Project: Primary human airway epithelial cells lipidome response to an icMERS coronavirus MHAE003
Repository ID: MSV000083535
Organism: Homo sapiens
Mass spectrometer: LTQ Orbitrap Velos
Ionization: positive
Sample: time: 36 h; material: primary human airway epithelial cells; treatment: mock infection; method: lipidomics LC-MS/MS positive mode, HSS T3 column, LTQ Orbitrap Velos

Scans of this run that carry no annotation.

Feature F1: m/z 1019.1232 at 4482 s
151.001 (100)
463.408 (89)
541.775 (86)
371.875 (80)
358.202 (80)
594.295 (78)
441.398 (75)
149.808 (73)
186.141 (71)
816.640 (71)

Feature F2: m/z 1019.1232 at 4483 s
1001.412 (100)
984.433 (10)
1000.508 (7)
983.319 (7)
1002.340 (5)
964.252 (4)
963.231 (4)
966.404 (3)
970.275 (2)

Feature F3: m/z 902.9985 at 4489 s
886.212 (100)
885.285 (70)
666.976 (32)
603.773 (28)
884.297 (27)
666.029 (19)
594.932 (8)
590.933 (7)
845.072 (6)
867.189 (5)

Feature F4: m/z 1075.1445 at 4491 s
1075.138 (100)
1018.922 (12)
173.096 (11)
204.100 (7)
456.297 (6)
247.820 (6)
210.044 (6)
135.117 (6)
259.085 (6)
1015.098 (6)

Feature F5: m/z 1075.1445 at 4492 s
1028.151 (100)
998.112 (57)
1057.487 (57)
1040.436 (34)
1019.279 (31)
1012.534 (25)
1058.333 (22)
1056.466 (18)
1022.596 (14)
818.061 (11)

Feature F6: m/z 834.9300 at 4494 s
834.928 (100)
300.326 (17)
301.329 (13)
272.295 (7)
357.392 (6)
356.388 (6)
328.357 (5)
329.361 (4)
273.298 (4)
816.918 (4)

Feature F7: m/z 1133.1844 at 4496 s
1077.310 (100)
1115.425 (22)
1021.277 (14)
1076.384 (7)
1078.695 (5)
609.855 (5)
1074.119 (4)
580.919 (3)
1032.477 (3)
608.926 (3)

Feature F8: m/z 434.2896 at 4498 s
416.459 (100)
417.415 (61)
323.085 (23)
399.465 (16)
374.412 (14)
376.331 (12)
325.160 (11)
141.071 (9)
127.051 (9)
372.429 (8)

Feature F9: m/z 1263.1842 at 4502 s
1246.553 (100)
1245.698 (91)
1244.778 (52)
1205.543 (30)
1203.570 (18)
1231.823 (17)
1228.463 (15)
876.228 (13)
1191.741 (12)
925.193 (12)

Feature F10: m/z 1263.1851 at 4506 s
1247.685 (100)
1248.579 (65)
1246.704 (42)
680.878 (41)
1205.717 (29)
652.751 (25)
1209.672 (17)
1206.642 (16)
1207.619 (13)
1208.609 (12)

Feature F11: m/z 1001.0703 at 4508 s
967.280 (100)
985.401 (57)
984.330 (51)
928.351 (14)
949.307 (14)
983.422 (10)
942.451 (10)
966.444 (9)
539.843 (7)
943.670 (6)

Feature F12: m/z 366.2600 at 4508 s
268.301 (100)
109.101 (97)
121.102 (64)
348.213 (64)
123.117 (64)
222.281 (56)
198.841 (54)
272.330 (54)
348.173 (54)

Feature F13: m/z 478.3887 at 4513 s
460.519 (100)
461.456 (55)
420.406 (17)
443.544 (16)
434.463 (9)
421.354 (8)
419.431 (8)
432.495 (7)
379.420 (5)
363.198 (5)

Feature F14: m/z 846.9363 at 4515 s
829.187 (100)
830.197 (61)
590.899 (23)
661.849 (14)
534.863 (12)

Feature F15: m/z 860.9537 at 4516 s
860.951 (100)
300.326 (24)
356.388 (16)
842.939 (4)
296.331 (4)
184.073 (3)
282.315 (3)
352.395 (2)
338.377 (2)
328.357 (2)

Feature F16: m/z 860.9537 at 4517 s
843.301 (100)
844.177 (100)
842.271 (17)
801.016 (7)
845.046 (6)
608.723 (4)
833.169 (4)
357.738 (4)
563.944 (4)
825.353 (4)

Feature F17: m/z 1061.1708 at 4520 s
184.073 (100)
1004.896 (18)
106.913 (18)
852.716 (13)
1043.093 (13)
840.637 (11)
676.715 (11)
281.868 (10)
166.098 (10)
385.003 (9)

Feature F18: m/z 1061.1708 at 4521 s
1043.384 (100)
1025.225 (10)
1026.327 (6)
1044.365 (4)
1006.281 (3)
1001.104 (3)
1005.295 (3)

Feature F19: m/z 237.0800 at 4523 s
195.036 (100)
116.968 (36)
237.083 (12)
134.979 (4)

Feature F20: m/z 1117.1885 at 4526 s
1099.321 (100)
1061.317 (47)
1078.615 (24)
1100.272 (18)
864.746 (18)
863.850 (14)
1043.512 (12)
727.012 (12)
978.237 (11)
819.220 (11)

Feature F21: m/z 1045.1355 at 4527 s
1027.547 (100)
1028.499 (81)
1010.379 (46)
985.325 (18)
992.591 (15)
1026.646 (15)
999.735 (14)
792.030 (12)
856.840 (12)
721.355 (11)

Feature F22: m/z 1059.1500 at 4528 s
1041.468 (100)
1024.544 (74)
1042.389 (64)
606.798 (30)
999.317 (27)
1040.512 (19)
1023.400 (19)
805.852 (16)
1004.485 (11)
1029.289 (10)

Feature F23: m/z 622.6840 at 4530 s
604.862 (100)
605.740 (6)

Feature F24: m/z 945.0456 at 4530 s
945.034 (100)
927.023 (5)
97.101 (5)
123.116 (4)
356.387 (4)
300.326 (3)
527.350 (3)
729.009 (3)
493.086 (3)
210.887 (3)

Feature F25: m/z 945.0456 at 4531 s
928.210 (100)
927.299 (58)
926.376 (18)
909.865 (11)
884.991 (10)
902.941 (5)
887.371 (4)
845.387 (3)
915.385 (3)
831.171 (2)

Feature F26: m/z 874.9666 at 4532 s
874.968 (100)
184.073 (4)
856.953 (3)
562.628 (2)
300.326 (2)
356.388 (2)
590.660 (1)
618.691 (1)
328.354 (1)

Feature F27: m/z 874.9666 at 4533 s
857.220 (100)
858.215 (94)
575.699 (20)
689.992 (18)
590.906 (13)
562.826 (10)
638.940 (9)
856.236 (8)
619.019 (8)
601.845 (8)

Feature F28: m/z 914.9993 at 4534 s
897.159 (100)
898.204 (55)
855.035 (12)
857.165 (10)
879.195 (10)
880.222 (8)
855.924 (8)
817.181 (7)
679.010 (7)
885.233 (7)

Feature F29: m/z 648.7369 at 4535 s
648.740 (100)
647.727 (2)
648.504 (1)
648.461 (1)
648.544 (1)
648.955 (1)
648.409 (1)

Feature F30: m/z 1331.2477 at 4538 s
1315.717 (100)
1314.871 (47)
665.969 (34)
667.131 (31)
1323.660 (14)
668.044 (13)
681.942 (13)
1272.805 (12)
1313.750 (11)
893.038 (11)

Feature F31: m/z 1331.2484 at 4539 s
1314.696 (100)
665.978 (75)
666.934 (65)
664.973 (46)
1313.667 (28)
668.040 (18)
1312.813 (12)
463.682 (9)
1272.701 (9)
693.999 (8)

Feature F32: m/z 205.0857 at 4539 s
149.090 (100)
163.172 (45)
135.002 (10)
145.125 (9)
151.895 (9)
99.064 (4)
150.062 (3)
125.154 (3)

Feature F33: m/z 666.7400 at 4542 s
648.065 (100)
649.052 (14)

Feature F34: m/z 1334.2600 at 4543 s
1316.760 (100)
1317.639 (74)
723.798 (33)
722.936 (29)
1274.723 (23)
1315.817 (22)
1299.787 (18)
1276.657 (16)
1298.732 (15)
1220.601 (14)

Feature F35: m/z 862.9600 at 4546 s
862.960 (100)
300.326 (34)
301.330 (21)
356.389 (15)
357.392 (13)
296.331 (7)
843.945 (6)
297.335 (5)
844.949 (4)
352.394 (3)

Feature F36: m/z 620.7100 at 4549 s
602.789 (100)

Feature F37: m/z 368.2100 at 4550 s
132.173 (100)
351.360 (6)
310.347 (4)
323.390 (2)
326.382 (2)

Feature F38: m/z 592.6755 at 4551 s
574.766 (100)
575.746 (56)

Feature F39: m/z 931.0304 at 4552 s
914.281 (100)
913.258 (73)
618.908 (25)
646.951 (15)
619.973 (11)
872.968 (4)

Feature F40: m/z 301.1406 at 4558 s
243.245 (100)
179.205 (54)
173.220 (41)
199.236 (32)
258.799 (28)
226.255 (25)
184.068 (23)
286.686 (20)
199.978 (19)
287.289 (17)

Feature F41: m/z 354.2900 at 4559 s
103.113 (100)
175.200 (63)
337.378 (29)
118.161 (28)

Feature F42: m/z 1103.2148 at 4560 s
1085.627 (100)
888.354 (20)
851.115 (17)
1043.083 (17)
1067.536 (17)
608.900 (16)
1044.331 (16)
1057.598 (15)
1094.415 (15)
607.805 (13)

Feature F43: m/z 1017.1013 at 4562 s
1000.473 (100)
999.564 (23)
957.102 (7)
982.230 (6)
998.794 (5)
663.094 (3)
1008.718 (3)
874.834 (3)
973.111 (3)
959.205 (3)

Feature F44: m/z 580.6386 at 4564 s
562.844 (100)
563.807 (51)

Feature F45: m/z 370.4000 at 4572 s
353.376 (100)
310.336 (52)
329.260 (52)
195.099 (30)
328.328 (25)
311.241 (16)
161.187 (14)
354.030 (14)
313.288 (12)
312.288 (12)

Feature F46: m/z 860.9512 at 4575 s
860.951 (100)
300.326 (26)
356.389 (13)
296.331 (6)
842.942 (4)
352.394 (4)
282.315 (3)
328.358 (2)
338.377 (2)
272.295 (1)

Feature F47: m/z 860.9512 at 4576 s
843.271 (100)
844.242 (21)
842.468 (7)

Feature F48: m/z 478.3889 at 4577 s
460.492 (100)
461.442 (54)
433.368 (36)
420.437 (25)
418.698 (15)
415.418 (14)
393.283 (13)
443.496 (12)
337.406 (11)
435.404 (10)

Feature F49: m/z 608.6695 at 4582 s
590.878 (100)
591.885 (43)

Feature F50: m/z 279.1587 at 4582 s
205.084 (100)
149.038 (15)
207.253 (4)
261.309 (3)

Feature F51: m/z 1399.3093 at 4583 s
1383.804 (100)
1383.025 (63)
1382.158 (34)
1173.002 (20)
1148.306 (19)
791.089 (14)
895.231 (12)
1227.469 (10)
847.088 (10)
1079.522 (9)

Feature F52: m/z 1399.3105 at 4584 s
1382.727 (100)
1381.814 (33)
1380.834 (22)
1329.908 (9)
1147.243 (9)
818.114 (9)
837.073 (8)
555.483 (7)
1088.439 (7)
1226.448 (7)

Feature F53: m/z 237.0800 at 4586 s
195.036 (100)
116.968 (36)
237.083 (12)
134.978 (4)

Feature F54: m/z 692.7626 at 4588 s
674.992 (100)
675.985 (60)
356.657 (5)

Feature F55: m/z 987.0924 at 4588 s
987.081 (100)
97.101 (7)
969.068 (7)
111.117 (4)
139.114 (4)
291.974 (4)
738.005 (4)
531.309 (4)
137.831 (3)
333.317 (3)

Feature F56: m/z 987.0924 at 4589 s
970.374 (100)
969.439 (58)
968.330 (17)
929.140 (5)
952.497 (4)
942.479 (4)
927.082 (3)
951.662 (3)
928.229 (3)
924.403 (2)

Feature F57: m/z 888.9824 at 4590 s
888.982 (100)
356.389 (80)
300.326 (59)
328.357 (52)
352.393 (25)
870.973 (19)
272.295 (18)
296.331 (16)
324.362 (15)
338.378 (12)

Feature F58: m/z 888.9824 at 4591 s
871.236 (100)
872.211 (39)
357.442 (6)

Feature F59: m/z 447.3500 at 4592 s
289.247 (100)
141.168 (65)
429.480 (26)
307.301 (24)
99.086 (13)
431.312 (10)
389.448 (5)
430.380 (5)
149.070 (5)
387.393 (3)

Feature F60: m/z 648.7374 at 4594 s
648.737 (100)
340.393 (1)

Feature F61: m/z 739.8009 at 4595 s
608.670 (100)
132.138 (17)
622.685 (10)
118.123 (3)

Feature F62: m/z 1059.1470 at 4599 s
184.073 (100)
1059.152 (19)
125.000 (4)
185.822 (3)
444.363 (3)
202.940 (3)
638.870 (3)
702.382 (3)
603.535 (3)
106.919 (3)

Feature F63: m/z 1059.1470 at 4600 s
1042.407 (100)
1041.322 (41)
1043.514 (6)
807.050 (5)
794.951 (5)
999.664 (4)
1000.659 (4)
821.101 (3)
807.799 (3)
1023.087 (3)

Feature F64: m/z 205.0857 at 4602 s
149.043 (100)
163.121 (53)
187.233 (36)
104.143 (9)
159.151 (8)
97.131 (8)
147.076 (7)
121.969 (4)

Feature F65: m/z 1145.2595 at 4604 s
1127.322 (100)
1089.448 (46)
1090.580 (44)
1128.285 (36)
892.977 (34)
1085.706 (31)
1087.590 (27)
893.892 (26)
1139.543 (25)
751.864 (25)

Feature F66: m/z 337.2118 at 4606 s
319.339 (100)
277.260 (22)
320.378 (14)
301.303 (11)
179.133 (8)
295.319 (7)
183.175 (6)
177.129 (5)
253.247 (4)
251.288 (4)

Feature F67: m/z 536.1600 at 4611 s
299.061 (100)
417.857 (64)
281.051 (56)
149.045 (53)
476.870 (33)
415.036 (30)
344.976 (28)
167.055 (21)
320.919 (19)
358.843 (19)

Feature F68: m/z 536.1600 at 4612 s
519.298 (100)
503.309 (35)
281.207 (19)
517.679 (8)
477.112 (5)
476.225 (3)
478.234 (2)
282.038 (2)

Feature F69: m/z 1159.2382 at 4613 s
1141.339 (100)
1100.214 (34)
609.898 (30)
1133.808 (29)
875.916 (17)
621.893 (16)
1019.005 (16)
1097.210 (16)
1115.541 (15)
721.316 (14)

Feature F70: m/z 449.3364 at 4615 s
431.516 (100)
432.482 (25)
391.387 (18)
389.424 (16)
403.680 (10)
433.350 (9)
365.389 (8)
407.439 (7)
413.460 (7)
142.174 (7)

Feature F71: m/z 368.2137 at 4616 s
132.174 (100)
350.427 (23)
310.332 (4)
132.997 (3)
326.367 (2)

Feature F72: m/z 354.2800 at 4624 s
103.124 (100)
175.182 (58)
118.152 (41)
337.352 (31)

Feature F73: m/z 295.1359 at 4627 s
238.292 (100)
277.291 (64)
196.218 (25)
183.236 (8)
253.242 (7)
239.176 (4)
221.241 (4)
236.292 (3)
285.778 (2)
259.244 (2)

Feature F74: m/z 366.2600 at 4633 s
154.120 (100)
268.300 (47)
97.102 (42)
162.834 (40)
139.128 (39)
137.987 (36)
122.869 (36)
330.212 (36)
349.329 (34)
174.808 (34)

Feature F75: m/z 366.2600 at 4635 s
309.159 (100)
308.318 (81)
305.781 (52)
225.229 (48)
280.708 (38)
258.217 (31)
205.230 (30)
286.333 (28)
221.213 (27)
109.022 (25)

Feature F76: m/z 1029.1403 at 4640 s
1011.343 (100)
1012.397 (73)
999.180 (23)
970.184 (14)
971.632 (12)
969.526 (11)
968.708 (11)
993.530 (11)
984.963 (11)
867.116 (10)

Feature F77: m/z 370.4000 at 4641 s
353.339 (100)
329.133 (72)
310.366 (65)
328.368 (40)
311.262 (29)
195.230 (25)
132.172 (24)
324.386 (22)
334.390 (19)
285.220 (18)

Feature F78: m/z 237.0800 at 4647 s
195.036 (100)
116.968 (35)
237.083 (12)
134.978 (4)

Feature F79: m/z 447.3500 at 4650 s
289.191 (100)
141.138 (89)
307.315 (47)
429.436 (36)
85.118 (27)
431.238 (24)
430.477 (17)
389.411 (9)
149.182 (7)
387.369 (5)

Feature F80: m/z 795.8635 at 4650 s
664.731 (100)
132.138 (17)
352.393 (13)
646.723 (6)

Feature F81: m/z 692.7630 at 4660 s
674.997 (100)
675.965 (74)
551.747 (5)
631.974 (4)
505.692 (4)
607.473 (4)
656.862 (4)
634.653 (4)

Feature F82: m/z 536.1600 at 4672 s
299.062 (100)
417.857 (57)
281.051 (54)
149.045 (50)
415.036 (38)
476.870 (33)
344.976 (27)
167.055 (21)
320.919 (18)
358.843 (15)

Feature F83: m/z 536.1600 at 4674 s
519.265 (100)
503.313 (38)
281.198 (22)
517.726 (6)
519.909 (6)
477.232 (3)

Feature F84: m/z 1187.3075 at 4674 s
580.638 (100)
608.669 (98)
636.702 (43)
552.606 (34)
524.579 (20)
664.729 (20)
1086.952 (7)
283.103 (6)
460.855 (6)
375.283 (6)

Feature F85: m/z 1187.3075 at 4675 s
608.869 (100)
580.836 (95)
637.030 (61)
552.848 (44)
664.957 (25)
524.736 (12)
1170.520 (9)
1128.449 (6)
1130.594 (5)
1171.450 (5)

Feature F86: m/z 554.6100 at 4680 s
297.335 (100)
554.615 (92)
296.331 (76)
535.601 (39)
298.338 (12)
301.329 (11)
536.604 (11)
300.326 (9)
283.319 (4)
282.315 (3)

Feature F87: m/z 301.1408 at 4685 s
257.299 (100)
179.205 (58)
175.219 (56)
264.084 (52)
267.170 (32)
191.166 (28)
217.759 (23)
157.126 (22)
231.172 (20)
172.176 (17)

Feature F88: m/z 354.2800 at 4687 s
103.126 (100)
175.220 (60)
337.343 (32)
294.367 (3)
337.971 (2)

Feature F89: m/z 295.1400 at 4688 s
238.286 (100)
277.323 (67)
278.326 (43)
196.240 (36)
140.166 (18)
182.234 (14)
235.204 (12)
237.268 (9)
239.301 (9)
197.228 (7)

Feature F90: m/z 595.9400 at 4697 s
577.735 (100)
578.721 (96)
535.922 (31)
537.650 (16)
579.709 (16)
536.673 (15)
560.611 (11)
553.617 (11)
511.535 (10)
534.260 (8)

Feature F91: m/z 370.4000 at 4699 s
370.404 (100)
352.393 (14)

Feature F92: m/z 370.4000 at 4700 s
328.956 (100)
312.368 (69)
285.220 (52)
283.350 (24)
195.126 (24)
326.280 (21)
327.322 (20)
308.300 (18)
216.928 (16)
227.241 (16)

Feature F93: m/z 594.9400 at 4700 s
576.648 (100)
295.299 (97)
267.267 (91)
409.109 (77)
213.054 (68)
323.328 (62)
577.650 (44)
282.314 (43)
311.314 (38)
239.239 (35)

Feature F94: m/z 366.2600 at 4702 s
154.120 (100)
95.085 (39)
123.118 (34)
268.301 (30)
348.245 (30)
106.920 (25)
281.115 (25)
104.966 (23)
256.153 (20)
338.393 (20)

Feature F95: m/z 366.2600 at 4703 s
348.425 (100)
306.353 (36)
349.390 (31)
347.334 (8)
224.821 (5)
320.319 (4)
291.319 (4)
344.706 (4)
357.814 (3)
338.704 (3)

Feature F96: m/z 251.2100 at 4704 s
233.289 (100)
194.235 (84)
191.213 (59)
124.150 (58)
180.206 (34)
209.172 (27)
193.209 (24)
195.126 (23)
175.220 (10)
205.252 (9)

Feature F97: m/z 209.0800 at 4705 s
191.199 (100)
149.133 (96)
167.199 (49)
152.141 (27)
151.116 (10)
192.212 (9)
150.158 (5)
168.160 (4)
138.121 (4)
113.126 (2)

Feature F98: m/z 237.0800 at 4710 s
195.036 (100)
116.968 (35)
237.083 (12)
134.979 (4)

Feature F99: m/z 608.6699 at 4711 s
590.873 (100)
591.860 (37)

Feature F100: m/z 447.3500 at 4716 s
149.023 (100)
235.141 (13)
361.024 (11)
123.117 (8)
227.905 (7)
187.926 (6)
179.056 (6)
260.918 (6)
147.193 (6)
397.093 (5)
